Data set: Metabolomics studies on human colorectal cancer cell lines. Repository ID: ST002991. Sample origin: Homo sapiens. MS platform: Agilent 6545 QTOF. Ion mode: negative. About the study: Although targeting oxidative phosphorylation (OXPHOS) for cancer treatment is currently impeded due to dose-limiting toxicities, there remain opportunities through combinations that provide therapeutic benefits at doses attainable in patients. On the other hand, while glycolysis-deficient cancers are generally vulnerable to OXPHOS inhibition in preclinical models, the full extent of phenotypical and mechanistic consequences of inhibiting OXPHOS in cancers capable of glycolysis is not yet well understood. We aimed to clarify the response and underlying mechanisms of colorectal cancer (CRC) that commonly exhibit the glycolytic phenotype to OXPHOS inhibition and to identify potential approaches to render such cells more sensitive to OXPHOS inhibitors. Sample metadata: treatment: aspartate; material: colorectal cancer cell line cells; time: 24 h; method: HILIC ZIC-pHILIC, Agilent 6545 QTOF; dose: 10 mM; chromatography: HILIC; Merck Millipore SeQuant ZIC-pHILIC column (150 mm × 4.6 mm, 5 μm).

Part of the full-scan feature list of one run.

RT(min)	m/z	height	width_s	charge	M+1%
30.19	199.006	2.6e3	7	-	-
30.19	422.971	2.5e3	6	-	-
30.19	738.943	2.5e3	7	-	-
30.19	630.014	2.4e3	21	-	-
30.21	380.976	1.1e4	47	-	-
30.21	295.003	8.5e3	5	-	-
30.21	364.893	5.1e3	28	-	-
30.21	1007.001	4.1e3	78	-	-
30.21	132.938	3.7e3	22	-	-
30.21	78.968	3.5e3	11	-	-
30.21	517.070	3.1e3	9	-	-
30.21	242.981	2.6e3	18	-	-
30.21	472.963	2.6e3	5	-	-
30.21	235.028	2.3e3	9	-	-
30.22	115.920	1.1e4	20	-	-
30.22	648.025	3.6e3	71	-	-
30.22	233.039	3.2e3	31	-	-
30.22	485.880	2.7e3	16	-	-
30.22	888.932	2.6e3	6	-	-
30.22	99.926	2.6e3	26	-	-
30.23	255.252	6.2e3	49	-	-
30.23	335.901	5.7e3	8	-	-
30.23	604.141	3.6e3	11	-	-
30.23	669.111	2.9e3	37	-	-
30.23	154.962	2.6e3	13	-	-
30.23	327.182	2.4e3	15	-	-
30.24	146.025	1.2e4	127	-	-
30.24	526.065	1.2e4	18	-	-
30.24	373.083	6.3e3	117	1	32
30.24	326.187	6.2e3	91	-	-
30.24	451.078	5.7e3	118	-	-
30.24	86.011	5.2e3	89	-	-
30.24	265.152	5.2e3	9	-	-
30.24	154.947	5.1e3	9	-	-
30.24	268.029	4.7e3	101	-	-
30.24	442.870	4.0e3	9	-	-
30.24	617.104	3.9e3	7	-	-
30.24	499.174	3.6e3	11	-	-
30.24	836.159	3.2e3	15	-	-
30.24	326.208	3.2e3	9	-	-
30.24	406.925	3.2e3	23	-	-
30.24	100.946	2.8e3	22	-	-
30.24	441.897	2.4e3	3	-	-
30.25	172.958	1.1e4	9	-	-
30.25	485.133	7.9e3	9	1	30
30.25	132.923	7.7e3	20	-	-
30.25	484.879	7.7e3	13	-	-
30.25	396.865	7.3e3	7	1	34
30.25	670.098	7.2e3	16	1	55
30.25	347.103	6.4e3	95	-	-
30.25	115.934	5.6e3	22	-	-
30.25	544.846	5.5e3	12	1	46
30.25	391.094	5.3e3	10	1	32
30.25	518.851	5.2e3	8	1	49
30.25	265.148	5.1e3	9	-	-
30.25	344.063	5.0e3	15	-	-
30.25	608.104	4.1e3	16	2	62
30.25	622.824	3.7e3	9	1	45
30.25	439.900	3.5e3	9	-	-
30.25	485.157	3.5e3	7	-	-
30.25	183.012	3.1e3	32	-	-
30.25	544.871	2.9e3	10	-	-
30.25	259.921	2.9e3	18	-	-
30.25	209.028	2.8e3	5	-	-
30.25	707.598	2.7e3	24	-	-
30.25	197.958	2.7e3	16	-	-
30.25	391.114	2.7e3	43	-	-
30.25	360.036	2.7e3	31	-	-
30.25	414.877	2.6e3	5	-	-
30.25	303.115	2.5e3	6	-	-
30.25	343.027	2.5e3	10	-	-
30.26	336.919	1.2e4	9	-	-
30.26	297.152	1.1e4	71	1	26
30.26	817.145	9.1e3	66	-	-
30.26	268.009	8.5e3	122	-	-
30.26	652.085	8.2e3	85	1	48
30.26	326.031	7.9e3	107	-	-
30.26	297.172	6.0e3	21	-	-
30.26	100.934	5.7e3	17	-	-
30.26	95.993	4.7e3	11	-	-
30.26	135.970	4.4e3	56	-	-
30.26	379.908	4.3e3	11	-	-
30.26	137.940	4.2e3	9	-	-
30.26	788.181	4.0e3	69	1	61
30.26	326.050	3.8e3	24	-	-
30.26	121.043	3.7e3	98	-	-
30.26	471.116	3.4e3	9	-	-
30.26	543.849	3.2e3	16	-	-
30.26	451.102	3.2e3	14	-	-
30.26	508.064	3.2e3	11	-	-
30.26	379.932	3.0e3	39	-	-
30.26	411.090	3.0e3	11	-	-
30.26	381.906	3.0e3	12	-	-
30.26	292.892	2.9e3	6	-	-
30.26	362.896	2.6e3	13	-	-
30.26	355.077	2.6e3	16	-	-
30.26	507.563	2.5e3	53	-	-
30.26	207.013	2.5e3	6	-	-
30.26	474.843	2.4e3	5	-	-
30.26	606.855	2.4e3	57	-	-
